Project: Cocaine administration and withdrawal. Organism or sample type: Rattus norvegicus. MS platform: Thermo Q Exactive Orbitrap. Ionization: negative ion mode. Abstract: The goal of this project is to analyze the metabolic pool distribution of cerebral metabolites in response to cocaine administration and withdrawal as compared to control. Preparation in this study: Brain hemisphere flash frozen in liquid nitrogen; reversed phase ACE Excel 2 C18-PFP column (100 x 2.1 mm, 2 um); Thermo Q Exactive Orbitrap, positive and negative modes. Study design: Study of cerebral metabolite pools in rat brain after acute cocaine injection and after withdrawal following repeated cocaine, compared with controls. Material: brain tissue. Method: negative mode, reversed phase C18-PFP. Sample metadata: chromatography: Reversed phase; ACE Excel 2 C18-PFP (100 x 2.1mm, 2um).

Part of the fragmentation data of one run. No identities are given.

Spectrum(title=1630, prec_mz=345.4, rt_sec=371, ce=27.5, mz=[313.3, 314.3, 331.3], height=[1000, 239, 50])

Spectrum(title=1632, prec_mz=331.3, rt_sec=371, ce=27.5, mz=[313.3, 314.2, 331.3], height=[1000, 221, 41])

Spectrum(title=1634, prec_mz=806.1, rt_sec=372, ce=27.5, mz=[241.2, 253.2, 297.2, 389.2, 392.4, 500.3, 501.2, 550.7, 551.3, 552.3, 569.4, 570.3, 642.6, 643.5, 644.6, 669.2, 670.6, 671.5, 672.7, 673.7, 714.6, 715.6, 728.7, 744.5, 750.3, 759.5, 787.3, 788.5], height=[194, 193, 69, 318, 70, 470, 72, 151, 678, 187, 127, 93, 286, 1000, 823, 71, 84, 108, 77, 77, 242, 74, 74, 95, 78, 470, 104, 73])

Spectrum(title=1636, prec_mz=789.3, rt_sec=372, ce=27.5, mz=[642.6, 655.5, 656.6, 699.6, 773.7], height=[149, 109, 56, 1000, 49])

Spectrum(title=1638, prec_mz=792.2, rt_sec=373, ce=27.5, mz=[419.2, 642.7, 643.6, 644.5, 645.5, 669.7, 670.7, 671.4, 672.5, 699.7, 700.7, 701.7, 702.7, 715.3, 729.8, 730.5, 774.5], height=[54, 282, 917, 555, 233, 122, 173, 1000, 144, 97, 353, 213, 71, 250, 118, 499, 30])

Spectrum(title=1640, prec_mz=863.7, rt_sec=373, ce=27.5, mz=[279.3, 280.3, 283.2, 284.3, 297.1, 415.2, 419.2, 420.4, 540.2, 541.2, 577.4, 578.4, 579.2, 581.3, 582.3, 599.4, 600.4, 690.2, 708.2, 775.5, 800.4, 810.7, 822.3, 823.3, 824.1, 845.4, 846.1, 854.6], height=[213, 68, 562, 168, 71, 87, 621, 183, 326, 71, 277, 84, 73, 1000, 321, 215, 78, 71, 134, 81, 71, 81, 135, 163, 88, 111, 78, 96])

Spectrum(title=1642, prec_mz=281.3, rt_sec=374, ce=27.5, mz=[81.2, 97.1, 183.2, 197.0, 237.2, 254.3, 261.3, 262.3, 263.2, 264.3, 281.3], height=[37, 26, 40, 30, 45, 28, 82, 145, 828, 90, 1000])

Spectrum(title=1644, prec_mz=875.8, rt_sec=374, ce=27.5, mz=[741.6, 742.7, 743.7, 744.7, 858.6], height=[679, 1000, 425, 110, 32])

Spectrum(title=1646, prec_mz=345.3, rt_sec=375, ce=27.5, mz=[313.3, 314.3, 331.3], height=[1000, 143, 32])

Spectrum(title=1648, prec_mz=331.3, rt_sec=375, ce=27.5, mz=[313.3, 314.2, 331.3], height=[1000, 144, 31])

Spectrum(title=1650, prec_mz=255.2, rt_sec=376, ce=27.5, mz=[111.0, 147.9, 150.9, 210.2, 211.2, 223.2, 237.3, 238.2, 255.2], height=[11, 8, 7, 16, 8, 6, 183, 48, 1000])

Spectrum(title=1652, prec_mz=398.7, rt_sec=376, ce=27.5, mz=[182.7, 247.4, 249.1, 266.9, 280.0, 281.4, 282.4, 305.5, 306.6, 324.0, 326.2, 331.1, 334.4, 335.3, 352.2, 354.0, 356.1, 357.4, 358.9, 365.4, 367.3, 369.2, 370.3, 371.0, 376.7, 379.5, 381.5, 398.9], height=[148, 224, 140, 129, 140, 318, 200, 94, 410, 780, 785, 215, 148, 349, 132, 101, 257, 172, 140, 269, 167, 251, 1000, 533, 157, 325, 94, 115])

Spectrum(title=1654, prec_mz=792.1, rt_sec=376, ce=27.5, mz=[419.1, 642.5, 643.6, 644.7, 645.6, 671.4, 672.4, 700.7, 701.4, 714.9, 715.6, 728.6, 729.8, 730.5, 771.8], height=[41, 61, 393, 283, 163, 1000, 140, 79, 40, 61, 100, 33, 65, 509, 69])

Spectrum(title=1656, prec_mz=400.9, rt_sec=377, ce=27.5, mz=[294.9, 296.0, 400.9], height=[848, 38, 1000])

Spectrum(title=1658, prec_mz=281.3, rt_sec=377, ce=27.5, mz=[152.9, 181.3, 197.2, 204.5, 224.9, 235.9, 236.9, 237.9, 240.9, 246.5, 249.2, 250.0, 251.0, 263.1, 264.1, 266.3, 267.1, 281.3], height=[30, 102, 50, 70, 102, 42, 246, 65, 80, 105, 47, 68, 110, 1000, 80, 90, 48, 747])

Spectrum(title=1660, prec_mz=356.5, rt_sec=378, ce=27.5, mz=[189.0, 207.1, 288.0, 295.0, 311.0, 312.0, 312.6, 325.0, 334.1, 339.1], height=[52, 36, 54, 1000, 131, 147, 969, 57, 70, 102])

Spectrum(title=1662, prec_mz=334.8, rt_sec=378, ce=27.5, mz=[294.9], height=[1000])

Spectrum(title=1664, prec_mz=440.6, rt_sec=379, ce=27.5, mz=[334.9, 378.5, 400.9, 419.1, 430.9], height=[130, 194, 1000, 47, 43])

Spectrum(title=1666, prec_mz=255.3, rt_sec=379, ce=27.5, mz=[112.0, 115.9, 129.1, 135.3, 151.1, 154.0, 166.8, 169.2, 179.1, 192.2, 194.1, 197.3, 199.8, 209.0, 211.0, 222.0, 224.2, 226.1, 227.3, 228.2, 229.1, 236.1, 237.1, 238.3, 239.3, 239.9, 255.2], height=[12, 7, 35, 16, 23, 50, 18, 13, 31, 6, 13, 18, 13, 9, 72, 16, 73, 22, 23, 12, 22, 77, 164, 81, 22, 21, 1000])

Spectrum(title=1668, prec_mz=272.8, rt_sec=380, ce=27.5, mz=[229.1], height=[1000])

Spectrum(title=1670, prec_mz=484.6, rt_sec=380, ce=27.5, mz=[378.9, 400.7, 440.8, 441.9, 458.8, 462.2, 463.2, 466.8, 469.9, 470.8], height=[152, 53, 1000, 91, 129, 54, 63, 41, 34, 37])

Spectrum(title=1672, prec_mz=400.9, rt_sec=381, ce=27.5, mz=[294.9, 296.0, 357.0, 378.0, 383.0, 387.0, 401.0], height=[744, 33, 31, 73, 44, 28, 1000])

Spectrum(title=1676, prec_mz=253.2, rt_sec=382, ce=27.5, mz=[82.9, 88.8, 99.0, 123.1, 142.6, 179.9, 183.0, 184.0, 191.1, 194.9, 207.3, 208.1, 209.0, 209.9, 224.9, 233.7, 234.9, 236.0, 237.1, 253.1], height=[32, 49, 40, 67, 41, 29, 72, 144, 72, 110, 37, 27, 281, 43, 26, 158, 725, 90, 114, 1000])

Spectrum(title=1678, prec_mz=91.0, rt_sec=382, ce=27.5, mz=[59.0, 70.9, 75.0, 89.0, 91.0], height=[51, 85, 6, 36, 1000])

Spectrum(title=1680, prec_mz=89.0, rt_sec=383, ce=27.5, mz=[88.0, 88.9], height=[23, 1000])

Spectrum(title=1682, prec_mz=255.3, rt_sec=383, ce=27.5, mz=[210.9, 234.9, 236.4, 237.0, 238.0, 245.9, 255.1], height=[101, 35, 259, 1000, 99, 47, 523])

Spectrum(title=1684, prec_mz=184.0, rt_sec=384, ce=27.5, mz=[57.0, 59.0, 68.9, 71.3, 82.6, 87.2, 88.9, 94.0, 97.0, 101.0, 102.1, 109.0, 114.0, 121.2, 123.2, 125.1, 125.9, 139.0, 140.0, 141.1, 142.8, 145.0, 154.9, 162.9, 165.0, 166.0, 167.2, 183.9], height=[66, 53, 259, 48, 56, 52, 788, 42, 88, 54, 35, 171, 39, 104, 85, 128, 62, 1000, 227, 204, 112, 86, 117, 52, 442, 176, 105, 132])

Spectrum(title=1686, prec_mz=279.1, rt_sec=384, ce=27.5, mz=[235.1, 256.2, 259.9, 261.0, 262.0, 269.2, 270.7, 278.8], height=[1000, 93, 99, 566, 46, 44, 42, 149])

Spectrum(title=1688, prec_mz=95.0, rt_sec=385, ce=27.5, mz=[94.2, 94.9], height=[95, 1000])

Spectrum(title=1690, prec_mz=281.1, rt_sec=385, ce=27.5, mz=[96.9, 121.0, 161.0, 195.2, 207.2, 212.1, 235.0, 236.9, 248.6, 249.3, 252.5, 258.0, 259.1, 260.1, 262.0, 263.1, 264.1, 267.2, 271.0, 272.3, 281.1], height=[89, 60, 52, 47, 76, 54, 81, 711, 87, 123, 41, 172, 110, 32, 327, 1000, 130, 112, 565, 406, 420])

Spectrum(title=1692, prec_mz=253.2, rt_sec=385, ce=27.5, mz=[209.1, 230.8, 233.9, 234.9, 236.1, 253.2], height=[70, 43, 131, 1000, 59, 432])

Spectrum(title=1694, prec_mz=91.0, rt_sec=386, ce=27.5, mz=[59.0, 71.0, 88.9, 91.0], height=[71, 101, 27, 1000])

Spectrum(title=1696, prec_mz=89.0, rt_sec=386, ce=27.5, mz=[88.3, 88.9], height=[83, 1000])

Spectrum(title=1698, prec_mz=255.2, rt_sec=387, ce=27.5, mz=[211.0, 236.1, 236.9, 238.0, 245.1, 246.0, 255.0], height=[58, 161, 1000, 38, 34, 36, 385])

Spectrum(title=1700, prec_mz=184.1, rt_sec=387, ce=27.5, mz=[57.3, 63.8, 89.1, 93.1, 97.0, 101.1, 109.0, 111.0, 112.7, 121.1, 123.1, 125.0, 139.1, 140.2, 141.1, 143.1, 152.0, 154.5, 155.3, 156.4, 157.2, 165.0, 166.1, 166.8], height=[39, 40, 354, 38, 101, 236, 73, 72, 42, 68, 52, 63, 1000, 175, 248, 57, 128, 39, 155, 205, 74, 636, 84, 59])

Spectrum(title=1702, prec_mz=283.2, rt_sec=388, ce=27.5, mz=[97.0, 122.8, 158.1, 165.2, 179.1, 214.1, 220.2, 226.0, 227.0, 237.0, 238.7, 239.6, 241.2, 242.9, 252.0, 254.1, 260.9, 262.1, 264.0, 265.1, 266.1, 267.3, 270.1, 273.4, 274.7, 282.9], height=[122, 111, 80, 49, 80, 74, 262, 89, 79, 122, 404, 62, 79, 62, 70, 36, 373, 115, 467, 1000, 220, 83, 47, 977, 907, 472])

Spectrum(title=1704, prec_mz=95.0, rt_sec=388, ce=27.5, mz=[94.2, 94.9], height=[74, 1000])

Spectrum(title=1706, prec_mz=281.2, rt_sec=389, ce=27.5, mz=[97.1, 120.9, 138.9, 173.0, 181.0, 236.8, 253.1, 256.1, 259.0, 259.9, 261.9, 263.0, 264.1, 270.9, 272.0, 272.9, 281.1], height=[52, 51, 31, 30, 30, 633, 32, 67, 155, 67, 244, 1000, 148, 159, 104, 42, 163])

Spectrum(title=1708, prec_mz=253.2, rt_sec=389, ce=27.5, mz=[209.1, 234.9, 236.0, 243.7, 244.6, 253.1], height=[38, 1000, 112, 35, 56, 304])

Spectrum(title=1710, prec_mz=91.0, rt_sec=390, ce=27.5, mz=[59.0, 70.8, 89.0, 90.9], height=[82, 44, 41, 1000])

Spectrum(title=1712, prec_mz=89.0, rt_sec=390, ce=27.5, mz=[71.1, 88.9], height=[5, 1000])

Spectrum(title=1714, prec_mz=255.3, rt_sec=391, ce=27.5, mz=[236.7, 237.8, 245.9, 246.9, 255.2], height=[1000, 34, 40, 67, 406])

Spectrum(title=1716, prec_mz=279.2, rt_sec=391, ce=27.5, mz=[177.8, 208.8, 234.7, 247.3, 249.3, 256.3, 257.2, 258.0, 260.0, 261.0, 261.9, 262.8, 267.0, 269.3, 270.1, 271.0, 279.2], height=[83, 35, 661, 50, 48, 128, 145, 41, 123, 1000, 90, 53, 50, 192, 296, 90, 320])

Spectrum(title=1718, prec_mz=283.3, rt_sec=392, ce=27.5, mz=[190.5, 212.4, 220.2, 224.0, 238.1, 239.0, 240.3, 247.9, 257.0, 258.8, 261.8, 265.0, 265.8, 266.8, 273.8, 274.7, 283.0], height=[103, 37, 63, 157, 277, 430, 176, 101, 108, 36, 75, 820, 108, 123, 1000, 211, 278])

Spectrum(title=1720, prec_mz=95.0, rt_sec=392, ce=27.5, mz=[94.0, 94.9], height=[66, 1000])

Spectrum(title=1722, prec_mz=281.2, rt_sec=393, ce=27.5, mz=[97.1, 177.9, 209.3, 210.1, 218.1, 234.1, 236.9, 244.1, 248.0, 259.1, 259.9, 261.1, 262.1, 263.1, 264.1, 269.1, 271.1, 271.8, 273.1, 281.3], height=[105, 72, 123, 45, 77, 41, 266, 73, 110, 269, 829, 155, 90, 908, 450, 37, 333, 578, 368, 1000])

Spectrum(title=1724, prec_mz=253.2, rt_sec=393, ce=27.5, mz=[178.9, 208.9, 234.0, 234.9, 236.1, 240.0, 243.0, 244.6, 253.1], height=[64, 55, 113, 1000, 122, 32, 32, 75, 284])

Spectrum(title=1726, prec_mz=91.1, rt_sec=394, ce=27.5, mz=[58.9, 70.9, 89.0, 91.0], height=[44, 117, 34, 1000])

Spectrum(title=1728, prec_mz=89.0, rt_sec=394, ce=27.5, mz=[88.0, 89.0], height=[30, 1000])

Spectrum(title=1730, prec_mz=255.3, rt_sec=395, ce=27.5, mz=[236.8, 237.9, 239.7, 245.9, 246.9, 255.1], height=[1000, 46, 56, 162, 57, 428])

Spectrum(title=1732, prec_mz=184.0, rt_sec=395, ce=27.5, mz=[57.1, 69.0, 89.0, 91.9, 101.0, 108.8, 113.0, 121.1, 123.1, 125.0, 126.1, 137.1, 139.1, 140.1, 141.1, 151.0, 151.7, 154.9, 165.0, 165.9, 168.1, 170.2], height=[38, 125, 604, 46, 132, 57, 52, 319, 182, 100, 36, 79, 1000, 99, 66, 95, 34, 105, 529, 178, 49, 39])
